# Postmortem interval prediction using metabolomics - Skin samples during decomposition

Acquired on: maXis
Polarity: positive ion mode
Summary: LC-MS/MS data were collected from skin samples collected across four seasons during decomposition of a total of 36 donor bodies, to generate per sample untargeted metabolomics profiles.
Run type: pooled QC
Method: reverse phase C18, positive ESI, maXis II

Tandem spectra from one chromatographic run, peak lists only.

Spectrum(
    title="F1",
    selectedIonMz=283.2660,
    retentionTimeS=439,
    productMz=[103.0745, 121.0966, 129.0655, 163.1585, 169.0631, 265.2130, 265.2437, 266.2353],
    abundance=[443, 363, 411, 701, 201, 854, 999, 346]
)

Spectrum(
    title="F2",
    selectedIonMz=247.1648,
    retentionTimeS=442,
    productMz=[124.0295, 124.0547, 124.0860, 189.1164, 190.1071, 206.1425],
    abundance=[340, 244, 999, 292, 214, 170]
)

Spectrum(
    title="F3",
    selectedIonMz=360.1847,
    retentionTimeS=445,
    productMz=[163.0515, 163.0758, 167.9912, 263.2333, 289.2509, 358.3614],
    abundance=[299, 999, 95, 107, 79, 69]
)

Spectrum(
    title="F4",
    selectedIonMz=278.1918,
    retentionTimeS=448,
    productMz=[105.0640, 177.1216, 217.0962, 219.1131, 221.1239, 238.1467],
    abundance=[585, 914, 999, 557, 785, 814]
)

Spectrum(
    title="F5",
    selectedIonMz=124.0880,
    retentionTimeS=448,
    productMz=[124.0890, 124.1608],
    abundance=[999, 13]
)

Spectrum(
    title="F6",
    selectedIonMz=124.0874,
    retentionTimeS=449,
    productMz=[123.0938, 124.0481, 124.0868, 124.1617],
    abundance=[111, 86, 999, 34]
)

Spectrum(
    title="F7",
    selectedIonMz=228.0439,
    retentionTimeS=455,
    productMz=[107.0396, 211.0851, 228.0412],
    abundance=[76, 59, 999]
)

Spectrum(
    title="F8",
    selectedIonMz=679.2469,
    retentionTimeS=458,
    productMz=[140.0740, 316.2557, 336.0890, 336.9804, 337.0422, 337.1006, 338.0981, 339.0929, 339.1264, 361.2770, 365.0271, 365.1339, 366.1320, 367.1480, 445.3765, 597.9129],
    abundance=[33, 22, 25, 25, 22, 495, 115, 25, 25, 34, 27, 999, 131, 60, 24, 21]
)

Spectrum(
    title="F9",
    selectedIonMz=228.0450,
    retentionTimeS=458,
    productMz=[162.1121, 182.8884, 193.1135, 228.0426],
    abundance=[157, 121, 135, 999]
)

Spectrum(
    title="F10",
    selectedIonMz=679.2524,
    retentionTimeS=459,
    productMz=[319.3694, 336.1311, 337.1042, 338.1038, 365.0509, 365.1343, 366.1418, 367.0671, 367.1425, 606.8278],
    abundance=[20, 20, 519, 133, 54, 999, 298, 22, 21, 22]
)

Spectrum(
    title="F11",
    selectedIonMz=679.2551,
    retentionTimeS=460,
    productMz=[147.9228, 337.0516, 337.1045, 338.1031, 365.0354, 365.1359, 366.1392, 367.1413, 368.1562],
    abundance=[22, 60, 729, 116, 28, 999, 261, 65, 32]
)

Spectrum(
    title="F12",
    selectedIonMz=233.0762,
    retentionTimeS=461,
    productMz=[124.0902, 233.0780],
    abundance=[201, 999]
)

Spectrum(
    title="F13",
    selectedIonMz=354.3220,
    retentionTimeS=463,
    productMz=[87.0145, 89.0368, 97.1070, 121.0658, 127.0913, 131.0928, 149.0988, 163.0982, 216.9142, 218.9190, 223.0637, 229.2005, 230.1446, 303.2914, 313.2666, 313.2996, 314.2775, 315.2116, 325.2025, 331.2757, 331.3074, 332.2806, 333.2591, 338.2957, 349.3170, 350.3155],
    abundance=[85, 97, 175, 99, 90, 125, 102, 109, 85, 83, 163, 133, 78, 40, 175, 350, 62, 187, 156, 201, 999, 142, 144, 149, 50, 125]
)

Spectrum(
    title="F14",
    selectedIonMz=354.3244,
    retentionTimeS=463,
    productMz=[113.1306, 117.0662, 131.0869, 135.0833, 230.1409, 271.2543, 279.2395, 313.2889, 314.2703, 331.2572, 331.3018, 331.3713, 332.2312, 332.2614, 332.3046, 333.3006, 337.1490, 349.3104, 350.3109, 352.1266],
    abundance=[182, 208, 199, 169, 146, 192, 179, 328, 132, 212, 999, 36, 63, 182, 711, 146, 156, 192, 179, 86]
)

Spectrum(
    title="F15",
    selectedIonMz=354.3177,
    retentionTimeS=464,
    productMz=[88.9601, 131.0822, 135.0844, 217.0689, 230.1239, 232.1391, 259.2098, 295.1949, 309.8737, 310.1230, 313.2476, 313.2930, 314.2495, 314.2891, 315.2813, 329.2782, 331.2063, 331.2392, 331.2686, 331.3002, 332.1667, 332.2592, 332.3040, 335.1713, 337.2413, 349.3169, 350.2921, 352.2295, 354.3188],
    abundance=[54, 106, 95, 111, 103, 88, 149, 155, 113, 31, 126, 358, 134, 54, 147, 103, 162, 72, 183, 894, 64, 121, 306, 39, 116, 394, 95, 54, 999]
)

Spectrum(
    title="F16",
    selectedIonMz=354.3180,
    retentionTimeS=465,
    productMz=[105.0298, 117.0660, 129.1174, 131.0850, 147.0858, 179.1421, 216.9289, 230.1367, 231.1399, 231.1789, 233.0868, 276.2422, 280.2273, 295.1609, 313.2809, 315.2686, 329.8828, 331.2221, 331.3007, 331.7768, 332.2471, 332.3142, 332.9014, 333.3024, 349.2899, 352.3480],
    abundance=[81, 91, 64, 125, 175, 89, 58, 96, 79, 112, 114, 54, 73, 79, 264, 139, 71, 83, 999, 112, 56, 197, 27, 31, 58, 71]
)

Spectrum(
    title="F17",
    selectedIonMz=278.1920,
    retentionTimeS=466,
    productMz=[100.9455, 118.0746, 179.0634, 179.1371, 205.1013, 233.1184],
    abundance=[999, 594, 729, 459, 743, 635]
)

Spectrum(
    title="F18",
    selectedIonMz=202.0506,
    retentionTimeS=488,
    productMz=[184.0786, 202.0486],
    abundance=[97, 999]
)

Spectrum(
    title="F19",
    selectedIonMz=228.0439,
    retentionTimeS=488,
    productMz=[212.1187, 212.1776, 220.2324, 228.0415],
    abundance=[106, 139, 117, 999]
)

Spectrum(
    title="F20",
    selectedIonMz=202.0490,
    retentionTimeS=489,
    productMz=[172.0768, 184.1283, 202.0509],
    abundance=[134, 87, 999]
)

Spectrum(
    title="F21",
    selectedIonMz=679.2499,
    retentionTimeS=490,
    productMz=[337.0286, 337.1057, 338.1083, 364.9423, 365.0555, 365.1344, 366.1353, 367.1087, 367.1483],
    abundance=[31, 592, 116, 24, 60, 999, 213, 23, 42]
)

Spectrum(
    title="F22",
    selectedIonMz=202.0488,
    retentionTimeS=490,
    productMz=[202.0475, 202.0830, 202.3471],
    abundance=[999, 115, 32]
)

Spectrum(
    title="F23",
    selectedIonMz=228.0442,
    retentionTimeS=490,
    productMz=[90.9788, 114.9404, 193.1239, 208.0480, 228.0456],
    abundance=[100, 158, 78, 82, 999]
)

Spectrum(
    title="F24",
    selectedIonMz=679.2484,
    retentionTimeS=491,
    productMz=[245.1195, 337.0421, 337.1047, 338.1129, 339.0819, 365.1338, 366.1384],
    abundance=[21, 25, 599, 137, 27, 999, 315]
)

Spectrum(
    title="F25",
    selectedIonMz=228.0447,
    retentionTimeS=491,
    productMz=[228.0434, 228.0973],
    abundance=[999, 29]
)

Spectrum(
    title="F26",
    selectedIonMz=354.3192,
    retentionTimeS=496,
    productMz=[77.0090, 85.0276, 117.0615, 131.0880, 161.0960, 177.1050, 187.1442, 222.0544, 275.2409, 285.9197, 313.2893, 314.2379, 314.2800, 321.1772, 329.7190, 330.2771, 331.0096, 331.1649, 331.2177, 331.2712, 331.3064, 331.7573, 332.2487, 332.3022, 332.6975, 333.7073, 337.3007, 349.2332, 349.2951, 350.2530, 350.2895, 352.2075],
    abundance=[209, 224, 244, 287, 138, 283, 209, 161, 122, 165, 315, 142, 224, 157, 126, 71, 181, 118, 161, 433, 999, 47, 181, 394, 67, 51, 264, 193, 157, 232, 87, 256]
)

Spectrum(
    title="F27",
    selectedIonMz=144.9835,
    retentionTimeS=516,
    productMz=[121.9660, 144.9829],
    abundance=[999, 856]
)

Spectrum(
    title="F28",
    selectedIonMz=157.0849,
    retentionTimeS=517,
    productMz=[157.0831],
    abundance=[999]
)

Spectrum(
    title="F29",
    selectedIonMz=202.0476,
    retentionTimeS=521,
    productMz=[123.0862, 162.0397, 169.9298, 182.0329, 202.0484],
    abundance=[39, 138, 117, 161, 999]
)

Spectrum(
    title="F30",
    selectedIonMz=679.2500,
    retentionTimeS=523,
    productMz=[261.1074, 314.7884, 323.2556, 327.0750, 337.1024, 338.1148, 339.0907, 339.1140, 365.1341, 366.0703, 366.1390, 367.1414, 383.0717, 383.1436, 439.1530, 439.1782, 439.2088, 440.1888, 495.1628, 495.2554, 496.2603, 511.2302, 551.3258, 552.3182, 607.3504, 607.4283, 663.3004, 663.4465, 664.4614, 665.4366],
    abundance=[23, 22, 22, 78, 489, 84, 38, 35, 999, 61, 118, 55, 36, 63, 24, 46, 68, 36, 30, 152, 39, 27, 146, 56, 56, 43, 20, 237, 57, 30]
)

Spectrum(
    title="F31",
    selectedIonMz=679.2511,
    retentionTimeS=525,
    productMz=[327.0867, 336.9506, 337.1066, 338.0252, 338.1119, 339.1085, 365.0364, 365.1335, 366.0444, 366.1428, 367.1382, 383.1376, 439.0403, 439.1459, 439.2066, 440.2070, 467.9521, 495.2745, 496.2617, 496.2818, 551.3203, 552.3260, 607.3948, 663.3134, 663.4499, 664.4351, 665.4296, 677.4268],
    abundance=[48, 21, 545, 38, 210, 34, 23, 999, 28, 223, 102, 78, 26, 30, 53, 34, 22, 72, 25, 23, 90, 67, 31, 23, 147, 100, 23, 23]
)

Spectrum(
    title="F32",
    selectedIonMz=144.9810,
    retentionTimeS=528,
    productMz=[103.9533, 121.9650, 122.9915, 132.9431],
    abundance=[191, 999, 45, 123]
)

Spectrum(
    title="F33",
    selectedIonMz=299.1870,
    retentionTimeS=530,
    productMz=[97.0641, 132.1115, 235.9051, 240.0889, 299.1905],
    abundance=[196, 393, 184, 238, 999]
)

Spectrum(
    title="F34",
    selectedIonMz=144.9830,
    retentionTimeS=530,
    productMz=[118.0419, 121.9622, 122.2896, 144.9813],
    abundance=[85, 451, 37, 999]
)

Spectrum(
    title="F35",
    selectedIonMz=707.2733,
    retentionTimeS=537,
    productMz=[123.0787, 153.0524, 177.1310, 189.0511, 223.0689, 243.1041, 267.0506, 337.0992, 357.0476, 365.0122, 365.0589, 365.1366, 365.2184, 366.1480, 367.1364, 376.8587, 400.2303, 441.1130, 457.3374, 477.6706, 493.9042, 559.1045, 680.0790, 705.2789, 705.4978],
    abundance=[30, 54, 37, 31, 30, 40, 37, 133, 27, 32, 42, 999, 57, 260, 68, 27, 27, 26, 33, 37, 28, 22, 25, 26, 33]
)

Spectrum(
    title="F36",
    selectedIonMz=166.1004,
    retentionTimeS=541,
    productMz=[124.0883],
    abundance=[999]
)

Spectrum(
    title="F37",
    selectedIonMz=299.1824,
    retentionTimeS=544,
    productMz=[163.8794, 183.1504, 184.8836, 193.1511, 242.8866, 252.8750, 282.2893, 297.2375],
    abundance=[761, 903, 539, 729, 190, 999, 618, 507]
)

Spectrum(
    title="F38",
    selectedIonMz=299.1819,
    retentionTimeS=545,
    productMz=[133.0719, 161.1382, 189.1250, 198.1612, 253.1780, 280.2397],
    abundance=[676, 854, 564, 805, 805, 999]
)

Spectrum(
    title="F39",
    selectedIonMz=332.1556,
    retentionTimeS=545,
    productMz=[93.0648, 125.0877, 149.0036, 149.0294, 149.0613, 150.0599, 233.1180],
    abundance=[105, 114, 129, 165, 999, 134, 129]
)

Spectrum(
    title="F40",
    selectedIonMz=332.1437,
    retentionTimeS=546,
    productMz=[105.0359, 124.0759, 149.0620, 150.0664, 308.8371, 328.1059, 329.0875, 330.1483],
    abundance=[155, 175, 999, 142, 57, 74, 54, 149]
)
